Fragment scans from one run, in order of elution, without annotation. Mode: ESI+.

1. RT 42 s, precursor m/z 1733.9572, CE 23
strong (>30%): 169.6005 187.4397 237.4966 239.7070 302.2152 394.7178 467.6613 485.6608 531.7396 543.5873

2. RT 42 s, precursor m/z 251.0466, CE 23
strong (>30%): 135.0803 251.0471
medium (5-30%): 60.0018 67.0658 149.0914

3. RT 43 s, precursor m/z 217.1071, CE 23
strong (>30%): 217.1068
medium (5-30%): 52.0344 57.8895 58.0452 81.0463 140.8374 155.0706 194.9598

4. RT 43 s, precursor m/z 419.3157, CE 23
strong (>30%): 52.9142 73.0617 133.9603 136.9156 159.8336 169.9664 205.9537 262.0060

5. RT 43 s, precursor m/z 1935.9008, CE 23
strong (>30%): 186.4710 446.5515 511.0587 1079.7445 1106.7400 1240.5026 1651.7933 1721.1886 1725.7166 1872.5400

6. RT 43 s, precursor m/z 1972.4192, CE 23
strong (>30%): 150.0788 154.3887 168.7290 251.1830 294.5932 345.8716 620.8018 737.9481 860.0502 890.3707 942.3516 1132.8507 1272.3649 1634.3469

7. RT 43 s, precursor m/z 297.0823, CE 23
strong (>30%): 95.0364 123.0538 151.1685

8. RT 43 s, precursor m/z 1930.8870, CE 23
strong (>30%): 154.3397 159.2839 196.4527 246.8126 275.1407 447.5895 630.9940 741.3322 813.8276 1014.3032 1147.3472 1698.7627 1745.0134

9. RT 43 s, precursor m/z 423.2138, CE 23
strong (>30%): 423.2139
medium (5-30%): 261.7260 264.9294 331.9290

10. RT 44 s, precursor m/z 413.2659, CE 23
strong (>30%): 413.2674
medium (5-30%): 69.9615 86.8895 88.9783 104.1178 207.0030 272.8567

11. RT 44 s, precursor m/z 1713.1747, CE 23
strong (>30%): 157.4305 404.8802 545.4493 643.6593 1159.4762 1636.0526

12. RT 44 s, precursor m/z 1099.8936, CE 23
strong (>30%): 203.5432 402.7668 550.4650 1020.3190

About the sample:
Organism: Homo sapiens
Mass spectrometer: Thermo Orbitrap Exploris 240
Study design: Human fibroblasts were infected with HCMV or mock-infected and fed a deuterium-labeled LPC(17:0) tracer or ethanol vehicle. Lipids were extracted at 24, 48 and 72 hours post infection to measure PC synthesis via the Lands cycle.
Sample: strain: HFF-hTERT fibroblasts; material: cultured fibroblast cells; treatment: HCMV infection (TB40/E-GFP); time: 48 hours post infection
Project: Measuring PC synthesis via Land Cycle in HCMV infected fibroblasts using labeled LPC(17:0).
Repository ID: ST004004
